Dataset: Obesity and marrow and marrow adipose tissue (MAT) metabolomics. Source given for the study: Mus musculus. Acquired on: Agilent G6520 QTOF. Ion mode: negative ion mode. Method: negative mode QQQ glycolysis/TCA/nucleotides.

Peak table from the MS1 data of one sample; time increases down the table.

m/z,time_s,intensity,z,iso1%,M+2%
306.075,853,5.9e2,-,-,-
445.236,853,5.3e2,-,-,-
168.990,853,5.3e2,-,-,-
664.338,853,4.3e2,-,-,-
365.892,854,7.5e2,-,-,-
419.212,854,6.3e2,-,-,-
335.909,854,3.6e2,-,-,-
543.287,854,3.3e2,-,-,-
673.343,855,5.1e2,-,-,-
248.047,855,4.7e2,-,-,-
671.336,855,4.6e2,-,-,-
195.035,855,4.5e2,-,-,-
729.358,855,3.5e2,-,-,-
431.177,855,3.5e2,-,-,-
314.909,856,6.1e2,-,-,-
329.092,856,5.4e2,-,-,-
665.332,856,4.5e2,-,-,-
352.862,857,5.5e2,-,-,-
210.994,857,4.7e2,-,-,-
663.352,858,5.1e2,-,-,-
545.293,858,4.4e2,-,-,-
727.362,858,3.6e2,-,-,-
417.012,858,3.0e2,-,-,-
491.270,859,4.9e2,-,-,-
516.287,859,4.9e2,-,-,-
367.063,859,4.8e2,-,-,-
269.249,859,4.6e2,-,-,-
447.263,859,4.2e2,-,-,-
171.139,859,3.8e2,-,-,-
198.955,860,8.1e2,-,-,-
528.288,860,3.4e2,-,-,-
309.106,861,6.3e2,-,-,-
172.841,861,6.2e2,-,-,-
404.993,861,3.4e2,-,-,-
458.223,862,4.8e2,-,-,-
446.240,862,4.4e2,-,-,-
412.827,862,3.5e2,-,-,-
195.904,862,3.5e2,-,-,-
261.057,862,3.3e2,-,-,-
421.225,863,5.0e2,-,-,-
201.802,863,4.2e2,-,-,-
471.262,864,4.5e2,-,-,-
372.137,865,3.7e2,-,-,-
212.932,865,3.4e2,-,-,-
419.216,866,4.9e2,-,-,-
132.868,866,4.2e2,-,-,-
173.957,867,7.3e2,-,-,-
293.889,867,6.7e2,-,-,-
347.088,867,5.9e2,-,-,-
415.178,867,4.5e2,-,-,-
277.145,867,3.3e2,-,-,-
605.351,867,2.9e2,-,-,-
511.286,868,5.2e2,-,-,-
579.335,868,3.5e2,-,-,-
517.281,869,6.8e2,-,-,-
418.233,869,3.4e2,-,-,-
431.176,869,3.3e2,-,-,-
404.996,870,4.4e2,-,-,-
358.153,871,3.2e2,-,-,-
253.019,872,6.3e2,-,-,-
473.271,872,5.0e2,-,-,-
329.099,872,4.0e2,-,-,-
141.018,872,3.6e2,-,-,-
372.141,872,3.0e2,-,-,-
545.291,872,2.9e2,-,-,-
257.932,873,6.1e2,-,-,-
530.316,873,5.8e2,-,-,-
491.273,873,4.2e2,-,-,-
621.326,873,3.2e2,-,-,-
504.294,874,6.4e2,-,-,-
288.068,874,4.9e2,-,-,-
389.118,874,3.3e2,-,-,-
367.884,875,6.0e2,-,-,-
155.866,875,2.9e2,-,-,-
502.264,876,6.1e2,-,-,-
352.858,876,5.9e2,-,-,-
460.237,876,5.1e2,-,-,-
269.901,876,3.9e2,-,-,-
309.104,877,6.7e2,-,-,-
663.339,877,5.4e2,-,-,-
446.233,878,5.4e2,-,-,-
368.888,878,3.2e2,-,-,-
371.867,878,3.1e2,-,-,-
119.035,879,8.7e2,-,-,-
309.101,879,7.5e2,-,-,-
293.890,879,7.0e2,-,-,-
531.286,879,5.5e2,-,-,-
314.905,879,4.7e2,-,-,-
447.253,879,4.2e2,-,-,-
472.246,880,7.3e2,-,-,-
325.185,880,4.6e2,-,-,-
277.141,881,2.9e2,-,-,-
727.365,882,4.9e2,-,-,-
211.932,882,4.5e2,-,-,-
276.051,882,3.7e2,-,-,-
664.346,882,3.4e2,-,-,-
433.294,883,7.2e2,-,-,-
248.044,883,5.4e2,-,-,-
661.371,883,5.4e2,-,-,-
697.352,883,4.7e2,-,-,-
